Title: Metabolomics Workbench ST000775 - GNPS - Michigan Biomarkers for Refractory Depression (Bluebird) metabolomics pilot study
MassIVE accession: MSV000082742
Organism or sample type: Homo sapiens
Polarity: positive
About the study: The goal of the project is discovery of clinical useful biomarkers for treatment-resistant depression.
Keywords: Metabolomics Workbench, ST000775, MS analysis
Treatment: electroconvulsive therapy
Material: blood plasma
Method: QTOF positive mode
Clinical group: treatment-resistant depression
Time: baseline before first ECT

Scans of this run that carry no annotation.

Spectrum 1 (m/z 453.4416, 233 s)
Ion m/z|rel. int.
59.0636|522
89.0628|28
133.0812|35
217.0193|44
217.0280|133
239.1535|371
259.0633|556
331.1598|164
418.3700|553
453.4381|1000

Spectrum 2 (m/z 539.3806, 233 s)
Ion m/z|rel. int.
59.0638|293
59.0735|84
104.1070|334
195.0340|304
330.9324|264
374.9701|141
498.1892|162
539.3796|1000

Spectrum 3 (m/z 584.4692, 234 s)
Ion m/z|rel. int.
89.0637|23
116.9666|26
133.0846|74
195.0404|178
195.0547|56
196.0428|67
371.0464|47
371.0654|47
371.2332|409
372.0597|117
389.0596|64
567.4410|77
567.4739|58
584.4684|1000

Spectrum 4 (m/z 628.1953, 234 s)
Ion m/z|rel. int.
223.0633|165
267.0001|87
281.0528|211
281.0758|81
297.0874|152
341.0198|201
355.0717|775
371.1002|1000
415.2649|78
429.0896|217
445.1248|409
445.1592|54
593.1522|172
611.1607|230

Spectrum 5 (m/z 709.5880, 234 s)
Ion m/z|rel. int.
117.0913|56
175.1351|90
233.1736|66
423.9575|27
425.3108|1000
651.3552|33
692.5769|160
709.5933|184

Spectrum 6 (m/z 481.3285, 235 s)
Ion m/z|rel. int.
59.0653|53
167.0708|69
195.0322|140
224.0613|107
256.9951|82
300.9983|97
327.2873|1000
338.9780|70
386.3526|53
420.9621|172
420.9881|41
421.0822|55
464.3716|72
481.3253|321

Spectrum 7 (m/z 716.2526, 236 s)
Ion m/z|rel. int.
144.9700|25
375.0477|130
431.1060|55
587.1118|95
643.1478|72
643.1771|173
656.4362|44
699.2260|1000
699.2751|79
716.2513|217

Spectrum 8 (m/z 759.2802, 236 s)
Ion m/z|rel. int.
59.0631|72
184.0712|170
195.0347|26
281.0603|48
329.0042|24
371.0356|22
371.0564|258
503.1215|23
565.0714|31
565.0948|21
565.4689|25
699.2266|62
699.3898|46
759.2843|1000

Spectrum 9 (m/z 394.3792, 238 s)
Ion m/z|rel. int.
59.0628|1000
89.0599|31
133.0824|35
149.0219|43
150.0270|27
195.0378|29
195.1231|195
232.9825|132
251.0009|25
293.0028|141
377.2559|144
377.2740|29
377.3283|124
394.3775|502

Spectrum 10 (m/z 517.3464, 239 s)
Ion m/z|rel. int.
250.9963|20
256.9576|14
315.0242|8
323.2259|154
352.9268|16
390.9618|8
456.9778|112
473.3594|19
499.4516|76
517.3474|1000

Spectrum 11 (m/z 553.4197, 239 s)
Ion m/z|rel. int.
59.0634|158
195.0388|23
359.2332|31
371.1075|25
377.1918|44
377.3449|33
433.0225|13
433.1165|34
433.2780|13
449.2555|21
489.4596|78
517.4416|24
517.4664|88
553.4222|1000

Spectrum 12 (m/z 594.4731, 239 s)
Ion m/z|rel. int.
137.1348|51
184.0709|65
261.2209|71
263.2334|45
279.2311|959
297.2441|68
387.3331|44
405.3704|126
523.4619|114
541.4369|58
541.4649|178
559.4752|1000
577.4725|304
577.4938|201

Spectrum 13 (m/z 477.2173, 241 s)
Ion m/z|rel. int.
82.9902|27
83.0535|25
117.0110|36
147.0165|94
165.0305|181
183.0404|253
195.0318|23
229.0024|581
314.9924|28
379.0887|81
379.1044|120
417.1518|81
435.1666|1000

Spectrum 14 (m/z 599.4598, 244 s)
Ion m/z|rel. int.
195.0345|26
301.2076|22
319.2297|75
321.2396|205
436.3915|25
528.4852|141
546.4905|63
546.5137|39
564.4791|29
564.5124|91
582.4918|32
582.5228|136
582.5429|38
599.4606|1000

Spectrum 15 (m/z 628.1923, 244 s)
Ion m/z|rel. int.
223.0629|217
266.9977|249
281.0490|245
297.0854|93
299.0612|71
324.9819|46
341.0225|287
355.0683|969
371.1025|1000
389.1153|52
429.0884|295
445.1212|388
593.1597|125
628.1946|647

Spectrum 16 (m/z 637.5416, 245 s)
Ion m/z|rel. int.
59.0632|218
195.0466|131
337.0296|275
393.0659|112
471.1992|73
525.1680|241
525.1896|129
581.2197|54
581.2422|1000
582.4760|136
619.4849|56
628.9471|169
635.2826|142
637.5500|744

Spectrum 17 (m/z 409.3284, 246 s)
Ion m/z|rel. int.
121.0260|8
149.0222|226
150.0272|104
167.0332|24
168.0378|17
195.0417|13
279.1545|14
280.1646|38
391.0352|10
392.2729|41
392.2917|96
392.3141|35
392.3522|17
409.3286|1000

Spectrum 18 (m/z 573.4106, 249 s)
Ion m/z|rel. int.
59.0626|155
135.1272|7
195.0377|184
411.0371|12
538.4969|28
573.4131|1000

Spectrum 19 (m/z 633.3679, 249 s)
Ion m/z|rel. int.
59.0632|56
116.9642|67
184.0759|47
195.0378|1000
205.1021|45
299.1195|90
469.0915|45
485.2143|91
571.1786|124
573.3883|199
597.4139|224
597.4387|127
616.1733|129
633.3656|261

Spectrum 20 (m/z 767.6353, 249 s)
Ion m/z|rel. int.
59.0542|29
117.0905|70
173.1181|20
175.1326|87
233.1701|69
233.1859|20
291.2213|93
413.2834|36
483.3527|1000
661.4078|34
705.4036|39
750.5974|287
750.6580|28
767.6262|467

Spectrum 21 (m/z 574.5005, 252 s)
Ion m/z|rel. int.
85.1037|39
195.0375|82
209.1855|45
293.2822|41
401.4132|109
419.4185|376
437.4344|650
465.4310|368
473.3566|60
521.4370|79
521.4697|57
539.4281|59
539.4617|320
557.4711|1000

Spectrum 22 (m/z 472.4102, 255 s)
Ion m/z|rel. int.
59.0640|565
205.1404|49
368.0291|196
437.4077|570
472.4034|1000

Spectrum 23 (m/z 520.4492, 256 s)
Ion m/z|rel. int.
59.0626|1000
125.0057|84
133.0874|346
165.0910|96
184.0748|662
195.0396|157
258.1306|241
502.3146|168
502.3573|505
503.2847|421
503.3510|505

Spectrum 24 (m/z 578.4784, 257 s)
Ion m/z|rel. int.
100.1113|44
153.0589|29
280.2400|50
307.2265|31
321.2504|36
419.3542|119
461.3594|74
463.3776|31
479.3741|417
511.2039|43
525.4583|52
543.4747|279
561.4868|1000
578.4741|246

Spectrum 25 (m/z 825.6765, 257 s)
Ion m/z|rel. int.
117.0919|34
175.1315|73
233.1761|58
291.2189|35
349.2608|21
541.3914|1000
808.6478|309
825.6755|562

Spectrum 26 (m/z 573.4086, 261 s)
Ion m/z|rel. int.
59.0635|137
116.9642|17
195.0388|207
195.0602|16
301.2110|21
303.2228|12
321.2387|12
361.8453|17
411.0316|14
513.2171|16
513.2315|27
555.2835|16
555.4415|22
573.4125|1000

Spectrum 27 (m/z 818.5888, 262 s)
Ion m/z|rel. int.
184.0724|164
430.3890|6
635.4418|6
696.3978|7
759.5051|9
800.5742|240
815.9589|9
818.5839|1000

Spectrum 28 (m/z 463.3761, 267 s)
Ion m/z|rel. int.
59.0629|72
127.0775|24
139.0768|45
195.0350|55
315.0356|29
341.0217|33
342.0246|122
358.9902|37
403.3650|36
420.3621|40
430.0816|77
445.3722|255
446.1275|73
463.3820|1000

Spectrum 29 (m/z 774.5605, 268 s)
Ion m/z|rel. int.
184.0736|201
756.5529|409
774.5593|1000

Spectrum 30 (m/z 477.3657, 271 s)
Ion m/z|rel. int.
53.0096|25
59.0624|400
195.0315|208
229.0314|52
234.8918|26
417.0655|35
435.1679|107
460.1992|110
460.2634|74
460.3167|282
477.3677|1000
